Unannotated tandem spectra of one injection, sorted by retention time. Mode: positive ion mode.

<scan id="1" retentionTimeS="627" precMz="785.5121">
<mz_values>87.046 184.074 475.287 479.367 591.370 707.450 762.503 763.020 782.571 785.512</mz_values>
<intensity_values>2 41 3 2 2 2 3 3 2 100</intensity_values>
</scan>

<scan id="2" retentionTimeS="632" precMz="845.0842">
<mz_values>157.103 186.123 389.252 447.294 505.345 621.417 679.455 737.514 843.573 845.082</mz_values>
<intensity_values>1 2 2 2 2 1 1 1 13 100</intensity_values>
</scan>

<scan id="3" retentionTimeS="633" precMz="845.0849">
<mz_values>157.124 175.133 389.248 447.292 505.337 563.384 621.426 679.453 843.575 845.084</mz_values>
<intensity_values>1 2 2 2 2 1 2 2 11 100</intensity_values>
</scan>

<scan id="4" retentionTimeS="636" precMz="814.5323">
<mz_values>184.072 200.124 417.251 475.290 533.328 591.381 649.413 765.506 791.525 814.533</mz_values>
<intensity_values>4 2 2 2 2 2 3 3 3 100</intensity_values>
</scan>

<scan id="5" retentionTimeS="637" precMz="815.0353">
<mz_values>87.045 417.249 475.288 476.290 533.329 591.370 649.413 765.489 791.530 815.035</mz_values>
<intensity_values>3 2 3 2 2 3 3 2 3 100</intensity_values>
</scan>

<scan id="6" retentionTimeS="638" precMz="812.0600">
<mz_values>87.045 417.243 533.325 591.369 592.381 649.409 650.414 765.500 791.541 792.009</mz_values>
<intensity_values>100 93 65 80 58 81 49 61 76 51</intensity_values>
</scan>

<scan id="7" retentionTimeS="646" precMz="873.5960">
<mz_values>117.091 186.124 389.247 505.334 563.376 575.507 621.417 679.453 737.502 873.602</mz_values>
<intensity_values>2 2 2 3 2 5 3 2 3 100</intensity_values>
</scan>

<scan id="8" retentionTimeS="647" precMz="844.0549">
<mz_values>417.248 475.280 533.325 591.372 649.414 707.458 765.492 820.548 841.571 844.058</mz_values>
<intensity_values>2 3 3 3 2 2 3 2 2 100</intensity_values>
</scan>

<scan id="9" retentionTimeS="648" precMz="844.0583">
<mz_values>87.047 200.124 417.249 475.291 533.328 591.370 707.463 823.546 841.574 844.057</mz_values>
<intensity_values>2 2 2 3 3 2 3 2 2 100</intensity_values>
</scan>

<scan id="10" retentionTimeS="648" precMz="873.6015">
<mz_values>186.125 313.197 365.105 447.295 505.336 563.379 575.503 621.414 843.544 873.601</mz_values>
<intensity_values>3 2 2 2 3 2 4 2 2 100</intensity_values>
</scan>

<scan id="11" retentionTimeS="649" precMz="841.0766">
<mz_values>87.045 337.274 475.291 591.373 649.407 650.416 765.503 821.048</mz_values>
<intensity_values>64 73 100 85 55 60 48 97</intensity_values>
</scan>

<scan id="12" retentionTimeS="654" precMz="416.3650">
<mz_values>123.080 150.067 151.076 152.080 177.091 191.107 205.120 416.366</mz_values>
<intensity_values>4 18 100 19 7 19 3 19</intensity_values>
</scan>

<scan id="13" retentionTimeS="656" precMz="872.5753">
<mz_values>87.045 99.082 417.249 475.285 591.372 707.462 765.499 823.533 849.569 872.573</mz_values>
<intensity_values>4 2 3 4 3 3 2 2 2 100</intensity_values>
</scan>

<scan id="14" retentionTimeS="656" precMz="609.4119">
<mz_values>310.306 389.247 447.300 505.335 563.377 564.553 607.526 609.410</mz_values>
<intensity_values>7 5 4 4 5 5 9 100</intensity_values>
</scan>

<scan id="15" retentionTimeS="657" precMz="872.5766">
<mz_values>87.045 417.249 475.291 591.368 649.403 765.486 849.573 870.094 870.595 872.576</mz_values>
<intensity_values>2 2 2 3 2 2 2 3 2 100</intensity_values>
</scan>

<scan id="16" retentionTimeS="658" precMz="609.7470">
<mz_values>310.309 447.293 505.341 563.555 607.516 609.746</mz_values>
<intensity_values>3 3 4 4 4 100</intensity_values>
</scan>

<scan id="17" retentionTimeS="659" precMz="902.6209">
<mz_values>117.092 157.107 326.063 447.294 505.334 563.369 679.466 680.469 795.549 902.621</mz_values>
<intensity_values>2 2 2 4 2 2 2 2 2 100</intensity_values>
</scan>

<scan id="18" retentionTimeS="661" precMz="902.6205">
<mz_values>117.094 157.115 186.120 206.140 389.249 563.387 601.520 621.428 737.504 902.622</mz_values>
<intensity_values>2 2 2 2 3 2 3 2 3 100</intensity_values>
</scan>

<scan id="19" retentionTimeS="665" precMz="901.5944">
<mz_values>87.046 417.247 475.287 533.334 591.377 649.409 707.457 765.499 823.541 901.594</mz_values>
<intensity_values>4 6 3 3 3 2 5 3 4 100</intensity_values>
</scan>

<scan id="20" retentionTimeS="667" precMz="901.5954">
<mz_values>157.124 200.122 475.283 533.327 591.379 649.412 707.457 823.539 899.615 901.597</mz_values>
<intensity_values>2 3 3 3 2 4 3 2 3 100</intensity_values>
</scan>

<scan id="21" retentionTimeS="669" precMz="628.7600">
<mz_values>467.307 625.305 625.388 628.760</mz_values>
<intensity_values>4 4 5 100</intensity_values>
</scan>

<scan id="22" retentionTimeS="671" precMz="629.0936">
<mz_values>144.079 351.235 371.241 409.264 409.332 411.341 438.285 458.296 621.423 629.093</mz_values>
<intensity_values>2 3 3 2 3 2 2 2 2 100</intensity_values>
</scan>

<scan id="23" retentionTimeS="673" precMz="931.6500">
<mz_values>99.082 157.106 383.321 505.333 563.384 621.421 737.508 795.550 853.594 931.644</mz_values>
<intensity_values>2 2 2 5 2 3 2 3 2 100</intensity_values>
</scan>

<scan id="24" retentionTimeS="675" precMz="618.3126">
<mz_values>333.067 335.066 393.970 475.991 477.989 521.224 522.227 523.223 540.006 558.016</mz_values>
<intensity_values>100 39 19 17 30 89 27 50 85 33</intensity_values>
</scan>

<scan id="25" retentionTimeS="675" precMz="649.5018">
<mz_values>211.132 427.342 439.382 449.323 450.326 461.360 608.415 647.436 647.490 649.502</mz_values>
<intensity_values>4 9 8 19 7 8 7 4 14 100</intensity_values>
</scan>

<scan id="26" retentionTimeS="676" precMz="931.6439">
<mz_values>157.125 417.245 475.297 533.330 649.417 707.453 765.504 823.529 929.126 931.635</mz_values>
<intensity_values>2 2 3 3 4 3 2 2 2 100</intensity_values>
</scan>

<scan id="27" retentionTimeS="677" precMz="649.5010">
<mz_values>209.116 411.348 427.344 440.382 449.324 450.317 647.438 647.492 647.767 649.501</mz_values>
<intensity_values>4 4 10 3 15 5 11 20 5 100</intensity_values>
</scan>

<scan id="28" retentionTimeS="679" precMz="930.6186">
<mz_values>200.119 475.292 533.332 649.405 765.486 823.546 881.575 928.123 928.649 930.618</mz_values>
<intensity_values>2 2 3 2 2 2 2 2 3 100</intensity_values>
</scan>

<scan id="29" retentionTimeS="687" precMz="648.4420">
<mz_values>183.170 237.148 265.177 438.285 447.302 503.369 563.366 612.406 645.552 648.440</mz_values>
<intensity_values>2 2 3 2 4 3 2 2 2 100</intensity_values>
</scan>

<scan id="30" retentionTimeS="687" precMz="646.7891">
<mz_values>265.177 383.320 438.284 447.304 448.300 467.312 496.328 503.372 563.376 621.419</mz_values>
<intensity_values>100 51 60 72 44 50 61 59 56 45</intensity_values>
</scan>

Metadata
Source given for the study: food metagenome
Mass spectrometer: maXis
Material: food and beverage
Extract: ethanol
Method: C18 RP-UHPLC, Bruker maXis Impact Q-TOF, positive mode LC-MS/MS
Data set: Global Foodomics dataset 3500
